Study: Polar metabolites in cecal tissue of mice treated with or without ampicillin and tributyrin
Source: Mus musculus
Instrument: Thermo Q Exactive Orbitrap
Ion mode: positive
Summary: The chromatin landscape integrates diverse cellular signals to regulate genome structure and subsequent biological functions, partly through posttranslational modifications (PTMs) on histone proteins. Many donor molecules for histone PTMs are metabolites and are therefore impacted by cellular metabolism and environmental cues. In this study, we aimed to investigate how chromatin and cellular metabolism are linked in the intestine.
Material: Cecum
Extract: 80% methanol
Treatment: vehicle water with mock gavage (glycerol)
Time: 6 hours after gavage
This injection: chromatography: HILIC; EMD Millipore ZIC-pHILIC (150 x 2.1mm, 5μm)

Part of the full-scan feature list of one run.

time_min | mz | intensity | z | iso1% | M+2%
14.97 | 125.986 | 5.9e4 | - | - | -
14.97 | 175.083 | 5.6e4 | - | - | -
14.97 | 156.149 | 5.1e4 | - | - | -
14.97 | 315.158 | 4.6e4 | - | - | -
14.97 | 81.017 | 4.3e4 | - | - | -
14.97 | 519.179 | 4.4e5 | 1 | 19 | 8
14.97 | 615.175 | 2.0e5 | 1 | 28 | 10
14.97 | 637.159 | 1.1e5 | 1 | 28 | 9
14.97 | 448.122 | 6.7e4 | 1 | 15 | -
14.97 | 541.163 | 4.9e4 | 1 | 21 | -
14.97 | 653.128 | 4.5e4 | 1 | 25 | 16
15.00 | 266.160 | 3.2e5 | - | - | -
15.00 | 179.049 | 2.2e5 | - | - | -
15.00 | 84.056 | 1.2e5 | - | - | -
15.00 | 276.119 | 9.5e4 | - | - | -
15.00 | 425.044 | 8.9e4 | - | - | -
15.00 | 338.342 | 8.0e4 | - | - | -
15.00 | 92.070 | 6.2e4 | - | - | -
15.00 | 137.046 | 5.7e4 | - | - | -
15.01 | 553.119 | 8.3e4 | 1 | 17 | -
15.01 | 591.103 | 4.4e4 | 1 | 23 | -
15.01 | 595.159 | 4.3e4 | 1 | 24 | -
15.03 | 127.086 | 8.4e4 | - | - | -
15.03 | 89.060 | 6.0e4 | - | - | -
15.03 | 87.044 | 4.5e4 | - | - | -
15.04 | 491.158 | 5.7e5 | 1 | 18 | 3
15.04 | 529.114 | 2.8e5 | 1 | 18 | -
15.04 | 535.123 | 8.5e4 | 1 | 21 | -
15.04 | 551.096 | 5.4e4 | 1 | 24 | -
15.06 | 265.073 | 7.7e4 | - | - | -
15.06 | 139.087 | 4.7e4 | - | - | -
15.10 | 59.073 | 4.2e5 | - | - | -
15.10 | 184.154 | 2.1e5 | - | - | -
15.10 | 71.072 | 1.9e5 | - | - | -
15.10 | 80.973 | 9.6e4 | - | - | -
15.10 | 582.211 | 1.6e5 | 1 | 24 | 5
15.10 | 696.207 | 9.5e4 | 1 | 22 | -
15.13 | 389.121 | 4.2e5 | - | - | -
15.13 | 427.106 | 3.5e5 | - | - | -
15.13 | 144.102 | 9.8e4 | - | - | -
15.13 | 100.050 | 8.6e4 | - | - | -
15.13 | 578.228 | 2.3e5 | 1 | 21 | 4
15.13 | 592.162 | 3.8e4 | 1 | 24 | -
15.16 | 98.984 | 4.4e5 | - | - | -
15.16 | 60.081 | 2.9e5 | - | - | -
15.16 | 405.096 | 1.2e5 | - | - | -
15.16 | 183.748 | 8.7e4 | - | - | -
15.16 | 377.151 | 6.2e4 | - | - | -
15.17 | 471.141 | 1.4e5 | 1 | 15 | 17
15.17 | 572.188 | 9.8e4 | 1 | 14 | -
15.17 | 676.191 | 5.8e4 | 1 | 18 | -
15.17 | 449.089 | 5.1e4 | 1 | 12 | -
15.17 | 654.207 | 3.7e4 | 1 | 22 | -
15.19 | 124.999 | 5.2e5 | - | - | -
15.19 | 288.075 | 4.4e5 | - | - | -
15.19 | 183.992 | 2.4e5 | - | - | -
15.19 | 339.108 | 1.4e5 | - | - | -
15.19 | 184.399 | 8.1e4 | - | - | -
15.20 | 493.124 | 1.8e5 | 1 | 14 | 6
15.20 | 509.098 | 6.4e4 | 1 | 19 | -
15.20 | 531.081 | 4.9e4 | 1 | 21 | -
15.22 | 150.112 | 1.7e5 | - | - | -
15.22 | 265.073 | 1.5e5 | - | - | -
15.22 | 156.042 | 1.3e5 | - | - | -
15.22 | 195.123 | 9.3e4 | - | - | -
15.22 | 148.002 | 8.7e4 | - | - | -
15.23 | 515.106 | 4.7e4 | 1 | 14 | -
15.26 | 58.064 | 2.7e5 | - | - | -
15.26 | 184.155 | 1.8e5 | - | - | -
15.26 | 207.059 | 1.4e5 | - | - | -
15.29 | 175.071 | 4.9e5 | - | - | -
15.29 | 139.098 | 2.8e5 | - | - | -
15.29 | 353.108 | 1.8e5 | - | - | -
15.29 | 148.119 | 9.1e4 | - | - | -
15.29 | 131.047 | 5.6e4 | - | - | -
15.29 | 605.278 | 6.1e4 | 1 | 28 | 9
15.29 | 541.189 | 4.2e4 | 1 | 16 | -
15.29 | 513.230 | 4.0e4 | 1 | 23 | -
15.32 | 171.076 | 5.5e5 | - | - | -
15.32 | 131.034 | 3.3e5 | - | - | -
15.32 | 85.028 | 1.9e5 | - | - | -
15.32 | 186.016 | 9.9e4 | - | - | -
15.33 | 502.138 | 4.7e4 | 1 | 16 | -
15.33 | 500.149 | 4.2e4 | 1 | 30 | -
15.33 | 516.127 | 3.8e4 | 1 | 21 | -
15.35 | 56.050 | 2.9e5 | - | - | -
15.35 | 345.213 | 1.1e5 | - | - | -
15.35 | 404.175 | 1.0e5 | - | - | -
15.35 | 375.090 | 8.0e4 | - | - | -
15.35 | 213.094 | 7.6e4 | - | - | -
15.35 | 212.053 | 7.6e4 | - | - | -
15.36 | 480.115 | 3.7e4 | 1 | 15 | -
15.38 | 172.061 | 3.1e5 | - | - | -
15.38 | 170.042 | 1.7e5 | - | - | -
15.38 | 192.024 | 1.4e5 | - | - | -
15.38 | 140.082 | 1.3e5 | - | - | -
15.38 | 330.073 | 1.3e5 | - | - | -
15.38 | 144.618 | 1.2e5 | - | - | -
15.38 | 346.047 | 1.2e5 | - | - | -
15.38 | 187.081 | 8.3e4 | - | - | -
15.41 | 378.116 | 1.6e5 | - | - | -
15.41 | 112.087 | 1.5e5 | - | - | -
15.41 | 226.071 | 6.3e4 | - | - | -
15.45 | 186.053 | 5.8e4 | - | - | -
15.45 | 400.098 | 5.3e4 | - | - | -
15.45 | 303.166 | 5.0e4 | - | - | -
15.45 | 116.143 | 4.3e4 | - | - | -
15.45 | 652.230 | 4.5e4 | 1 | 30 | -
15.48 | 112.050 | 1.7e5 | - | - | -
15.48 | 165.088 | 1.7e5 | - | - | -
15.48 | 172.116 | 1.2e5 | - | - | -
15.48 | 247.165 | 7.8e4 | - | - | -
15.48 | 298.097 | 5.1e4 | - | - | -
15.48 | 235.080 | 4.9e4 | - | - | -
15.51 | 144.066 | 3.1e5 | - | - | -
15.51 | 64.016 | 1.3e5 | - | - | -
15.51 | 203.052 | 8.6e4 | - | - | -
15.51 | 274.103 | 5.3e4 | - | - | -
15.51 | 219.026 | 4.3e4 | - | - | -
15.51 | 209.069 | 4.2e4 | - | - | -
15.51 | 71.073 | 3.6e4 | - | - | -
15.52 | 470.145 | 6.1e4 | - | - | -
15.54 | 156.077 | 5.8e5 | - | - | -
15.54 | 130.159 | 3.9e5 | - | - | -
15.54 | 98.060 | 1.3e5 | - | - | -
15.54 | 132.113 | 9.1e4 | - | - | -
15.54 | 232.040 | 4.8e4 | - | - | -
15.54 | 282.118 | 4.2e4 | - | - | -
15.54 | 157.170 | 4.1e4 | - | - | -
15.54 | 360.224 | 4.0e4 | - | - | -
15.54 | 171.102 | 4.0e4 | - | - | -
15.54 | 201.159 | 3.7e4 | - | - | -
15.55 | 522.204 | 6.7e4 | 1 | 32 | -
15.55 | 559.096 | 5.1e4 | 1 | 16 | -
15.55 | 469.116 | 3.8e4 | 1 | 21 | -
15.58 | 245.113 | 4.0e5 | 1 | 13 | -
15.58 | 202.071 | 3.1e5 | - | - | -
15.58 | 310.113 | 3.0e5 | 1 | 14 | -
15.58 | 157.061 | 2.2e5 | - | - | -
15.58 | 187.019 | 2.0e5 | - | - | -
15.58 | 271.104 | 1.9e5 | - | - | -
15.58 | 193.982 | 1.2e5 | - | - | -
15.58 | 156.027 | 8.5e4 | - | - | -
15.58 | 289.052 | 7.1e4 | - | - | -
15.58 | 204.087 | 6.6e4 | - | - | -
15.58 | 305.029 | 6.6e4 | - | - | -
15.58 | 92.070 | 5.9e4 | - | - | -
15.58 | 115.050 | 5.8e4 | - | - | -
15.58 | 245.563 | 4.9e4 | - | - | -
15.58 | 297.084 | 4.1e4 | - | - | -
15.58 | 172.001 | 4.0e4 | - | - | -
15.58 | 527.159 | 4.5e5 | 1 | 20 | 5
15.58 | 543.133 | 2.7e5 | 1 | 20 | 8
15.58 | 638.215 | 7.0e4 | 1 | 28 | 7
15.58 | 456.201 | 5.0e4 | 1 | 18 | -
15.61 | 74.024 | 5.0e5 | - | - | -
15.61 | 139.055 | 4.1e5 | - | - | -
15.61 | 112.050 | 3.6e5 | - | - | -
15.61 | 178.009 | 2.2e5 | - | - | -
15.61 | 282.099 | 1.5e5 | 1 | 14 | -
15.61 | 110.071 | 1.1e5 | - | - | -
15.61 | 70.029 | 8.3e4 | - | - | -
15.61 | 135.042 | 7.1e4 | - | - | -
15.61 | 261.121 | 4.3e4 | - | - | -
15.61 | 162.112 | 4.3e4 | - | - | -
15.61 | 281.103 | 4.0e4 | - | - | -
15.61 | 133.080 | 3.7e4 | - | - | -
15.61 | 276.155 | 3.6e4 | - | - | -
15.61 | 264.048 | 3.6e4 | - | - | -
15.61 | 180.159 | 3.5e4 | - | - | -
15.61 | 533.079 | 9.7e4 | 1 | 16 | -
15.61 | 515.112 | 7.0e4 | 1 | 20 | -
15.64 | 245.061 | 3.7e5 | - | - | -
15.64 | 92.046 | 6.1e4 | - | - | -
15.64 | 314.123 | 4.4e4 | - | - | -
15.65 | 527.071 | 1.9e5 | 1 | 17 | 8
15.65 | 559.159 | 1.1e5 | - | - | -
15.65 | 496.208 | 5.8e4 | 1 | 19 | -
15.65 | 549.053 | 4.0e4 | 1 | 16 | -
15.65 | 593.090 | 3.8e4 | 1 | 26 | -
15.67 | 286.123 | 2.2e5 | - | - | -
15.67 | 158.045 | 1.0e5 | - | - | -
15.67 | 129.066 | 1.0e5 | - | - | -
15.68 | 627.235 | 1.2e5 | 1 | 27 | 6
15.68 | 643.209 | 1.2e5 | 1 | 30 | 11
15.70 | 176.055 | 3.5e5 | - | - | -
15.70 | 384.115 | 2.5e5 | 1 | 17 | -
15.70 | 289.151 | 1.9e5 | - | - | -
15.70 | 378.070 | 8.8e4 | - | - | -
15.70 | 198.037 | 4.8e4 | - | - | -
15.70 | 305.047 | 3.9e4 | - | - | -
15.71 | 605.253 | 6.8e4 | 1 | 28 | -
15.71 | 519.179 | 4.8e4 | - | - | -
15.74 | 178.071 | 3.8e5 | - | - | -
15.74 | 232.140 | 1.4e5 | - | - | -
15.74 | 325.161 | 1.2e5 | - | - | -
15.74 | 275.053 | 7.7e4 | - | - | -
15.74 | 132.065 | 5.5e4 | - | - | -
15.74 | 314.075 | 4.7e4 | - | - | -
15.74 | 328.125 | 3.9e4 | - | - | -
